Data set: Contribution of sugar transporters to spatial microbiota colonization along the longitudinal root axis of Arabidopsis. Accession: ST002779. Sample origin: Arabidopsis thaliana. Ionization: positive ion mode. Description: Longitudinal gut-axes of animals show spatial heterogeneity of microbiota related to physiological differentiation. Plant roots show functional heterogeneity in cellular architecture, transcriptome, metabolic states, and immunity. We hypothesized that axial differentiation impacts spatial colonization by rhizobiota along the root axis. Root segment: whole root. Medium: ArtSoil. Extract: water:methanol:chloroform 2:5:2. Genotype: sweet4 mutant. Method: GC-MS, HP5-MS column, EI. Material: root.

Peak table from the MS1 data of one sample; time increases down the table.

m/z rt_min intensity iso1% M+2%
167.1 23.92 2.9e3 - -
61.0 23.92 2.9e3 - -
194.0 23.92 2.8e3 - -
198.1 23.92 2.7e3 - -
222.1 23.92 2.4e3 - -
232.1 23.92 2.3e3 - -
180.0 23.92 2.1e3 - -
297.1 23.92 2.1e3 - -
236.1 23.92 2.0e3 - -
152.0 23.92 2.0e3 - -
212.1 23.92 2.0e3 - -
225.1 23.92 1.9e3 - -
220.1 23.92 1.8e3 - -
199.1 23.92 1.4e4 - -
303.3 23.92 1.4e4 25 11
137.1 23.92 1.4e4 - -
185.1 23.92 1.3e4 - -
247.2 23.92 1.2e4 - -
261.2 23.92 1.2e4 25 10
229.2 23.92 1.1e4 27 -
99.1 23.92 1.1e4 13 -
245.2 23.92 1.0e4 - -
197.1 23.92 9.5e3 - -
214.1 23.92 9.4e3 - -
169.1 23.92 8.2e3 - -
273.2 23.92 8.1e3 - -
283.1 23.92 8.1e3 31 27
221.1 23.92 7.6e3 - -
205.2 23.92 7.4e3 - -
231.2 23.92 6.9e3 - -
181.1 23.92 6.6e3 - -
233.2 23.92 6.5e3 - -
139.1 23.92 6.5e3 - -
92.1 23.92 6.3e3 - -
156.1 23.92 6.1e3 - -
395.4 23.92 6.0e3 - -
367.3 23.92 5.8e3 - -
116.0 23.92 5.7e3 - -
172.1 23.92 5.7e3 - -
128.1 23.92 5.1e3 - -
216.2 23.92 5.0e3 - -
182.1 23.92 4.9e3 - -
484.4 23.92 4.5e3 - -
176.1 23.92 4.4e3 - -
153.1 23.92 4.4e3 - -
269.1 23.92 3.9e3 32 -
342.2 23.92 3.6e3 - -
485.5 23.92 3.3e3 - -
353.3 23.92 3.3e3 - -
242.1 23.92 3.3e3 - -
339.3 23.92 3.2e3 - -
315.1 23.92 3.2e3 - -
68.1 23.92 2.9e3 - -
138.1 23.92 2.7e3 - -
170.1 23.92 2.6e3 - -
291.2 23.92 2.2e3 - -
354.3 23.92 1.0e4 - -
136.1 23.92 8.2e3 - -
94.1 23.92 8.1e3 - -
235.2 23.92 6.6e3 - -
288.3 23.92 6.4e3 - -
141.1 23.92 5.4e3 - -
254.0 23.92 5.3e3 - -
250.1 23.92 3.0e3 - -
184.1 23.92 2.4e3 - -
271.1 23.93 2.1e3 - -
215.1 24.00 2.1e3 - -
221.1 24.35 7.5e3 26 -
429.1 24.36 3.6e3 - -
356.0 24.36 2.4e3 - -
295.1 24.37 2.5e3 - -
484.4 24.42 2.3e3 50 18
97.0 24.43 2.8e3 - -
356.1 24.66 7.1e3 - -
357.0 24.66 5.1e3 28 -
369.1 24.66 3.9e3 - -
223.0 24.66 3.6e3 26 19
415.0 24.66 2.4e3 - -
103.0 24.67 7.0e3 - -
430.1 24.67 5.8e3 - -
431.1 24.67 3.8e3 37 18
206.1 24.67 3.1e3 - -
189.0 24.67 2.8e3 - -
401.0 24.67 2.2e3 - -
203.0 24.67 1.9e3 - -
429.1 24.67 1.2e4 - -
437.2 24.67 8.4e3 40 21
295.1 24.67 7.2e3 29 27
205.1 24.67 5.7e3 - -
503.2 24.67 4.6e3 - -
319.1 24.67 3.0e3 - -
504.1 24.67 2.7e3 - -
157.0 24.67 2.1e3 - -
257.0 24.67 2.1e3 - -
231.0 24.67 2.0e3 - -
204.1 24.67 1.6e4 - -
129.0 24.67 7.7e3 - -
222.1 24.67 6.3e3 - -
169.0 24.67 6.2e3 - -
451.2 24.67 5.0e3 - -
